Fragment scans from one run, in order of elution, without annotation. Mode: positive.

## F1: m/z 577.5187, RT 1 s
- 135.0999;96
- 137.1462;47
- 148.9862;105
- 151.0948;96
- 153.0976;42
- 163.0980;43
- 165.1061;92
- 221.0701;92
- 239.1726;241
- 247.2437;245
- 265.2010;999
- 313.3330;322
- 355.0583;106
- 503.5389;124

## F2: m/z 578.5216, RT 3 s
- 135.1126;144
- 137.0538;274
- 148.9259;183
- 151.0425;82
- 163.0951;66
- 167.0465;64
- 178.0969;78
- 221.2097;191
- 221.8563;53
- 239.0740;252
- 240.0859;134
- 248.1246;158
- 263.3158;52
- 265.2678;758
- 266.2706;999
- 298.2797;74
- 303.2289;49
- 313.3455;175
- 314.2604;482
- 321.2715;112
- 354.9729;151
- 416.0848;124
- 475.2395;52
- 503.4981;47
- 504.4934;335
- 517.7813;49
- 527.3230;45
- 575.8571;55

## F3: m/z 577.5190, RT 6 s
- 149.1613;132
- 151.0687;81
- 163.0555;49
- 165.1912;109
- 221.1787;139
- 239.1166;294
- 247.1596;372
- 265.1395;999
- 281.0632;45
- 313.2681;267
- 321.2701;165
- 355.0765;119
- 415.0490;76
- 503.5511;163

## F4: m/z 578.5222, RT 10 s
- 135.1759;172
- 136.0973;147
- 149.1215;112
- 163.1075;116
- 177.0944;72
- 221.0731;153
- 239.1203;368
- 240.1188;260
- 247.2885;171
- 248.2755;260
- 265.2605;999
- 266.2224;819
- 282.1166;128
- 303.2240;48
- 313.1713;133
- 314.2641;260
- 321.3066;43
- 322.3887;146
- 354.8594;50
- 356.1305;98
- 416.0991;145
- 430.6891;59
- 504.5454;145
- 516.5505;108
- 519.3217;72
- 532.7209;141
- 560.7916;254
- 568.9453;49

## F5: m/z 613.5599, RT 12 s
- 284.3238;71
- 313.3238;262
- 339.2559;353
- 340.1812;199
- 355.1566;461
- 356.0630;466
- 357.1556;383
- 358.1331;435
- 358.9582;50
- 435.8570;66
- 466.2924;121
- 524.0425;57
- 530.9979;72
- 547.4600;131
- 548.3628;125
- 549.6518;97
- 552.9487;172
- 567.7373;253
- 576.8256;98
- 578.5160;551
- 587.0521;100
- 590.5997;53
- 591.6510;149
- 592.6803;82
- 594.7335;700
- 595.8322;999
- 596.7393;134
- 604.2391;60

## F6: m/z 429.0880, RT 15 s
- 340.9593;999
- 411.0453;107

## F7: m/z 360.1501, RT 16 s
- 179.9818;58
- 197.9995;63
- 288.9482;106
- 306.8195;106
- 324.7556;999
- 342.1521;121
- 342.8079;834

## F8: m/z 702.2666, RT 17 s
- 227.1666;203
- 249.0435;60
- 318.1739;53
- 320.3172;42
- 463.4168;191
- 491.9143;165
- 524.1352;52
- 525.1866;62
- 532.6825;83
- 541.3234;40
- 543.6420;78
- 600.3194;44
- 604.7258;49
- 616.6707;106
- 617.4749;999
- 618.5127;206
- 622.4031;101
- 625.6182;120
- 628.7543;131
- 629.2742;70
- 640.4159;64
- 643.1800;71
- 658.6840;50
- 669.4067;62
- 670.4891;95
- 684.3640;187
- 685.3013;201

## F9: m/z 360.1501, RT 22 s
- 180.0461;54
- 197.9192;70
- 271.9756;134
- 276.7871;42
- 288.9525;114
- 306.9759;91
- 315.9259;647
- 324.7932;933
- 342.7086;999

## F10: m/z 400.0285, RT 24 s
- 206.0011;45
- 210.9448;119
- 227.8010;407
- 249.9546;50
- 255.0215;45
- 340.2137;50
- 341.0514;67
- 355.9694;413
- 368.1569;78
- 381.2111;156
- 382.1158;267
- 382.8766;999
- 391.1822;59

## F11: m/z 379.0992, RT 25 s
- 244.1258;78
- 248.9413;94
- 255.1219;48
- 256.0400;176
- 279.2354;46
- 282.1713;41
- 319.2502;70
- 320.0290;74
- 326.0865;93
- 328.7895;57
- 332.1725;137
- 333.2285;471
- 334.1337;999
- 335.2025;737
- 347.0058;87
- 348.1712;40
- 357.0911;76
- 360.3952;188
- 361.1128;571
- 362.2824;253

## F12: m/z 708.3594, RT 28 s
- 206.0219;162
- 628.2672;90
- 646.2908;999
- 690.2640;589

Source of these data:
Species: Mus musculus
Acquired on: LTQ-FT Thermo Scientific
Study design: Lipid droplets were isolated from hepatocytes of mice that were fed normal chow, fasted, or fed a high-fat diet. Lipidomic profiles of triacylglycerols and phospholipids were compared to see how nutritional stress changes the lipid droplet lipidome.
Genotype: wild type
Material: hepatocyte lipid droplets
Method: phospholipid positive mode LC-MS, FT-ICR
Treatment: fasted, normal chow diet
Dataset: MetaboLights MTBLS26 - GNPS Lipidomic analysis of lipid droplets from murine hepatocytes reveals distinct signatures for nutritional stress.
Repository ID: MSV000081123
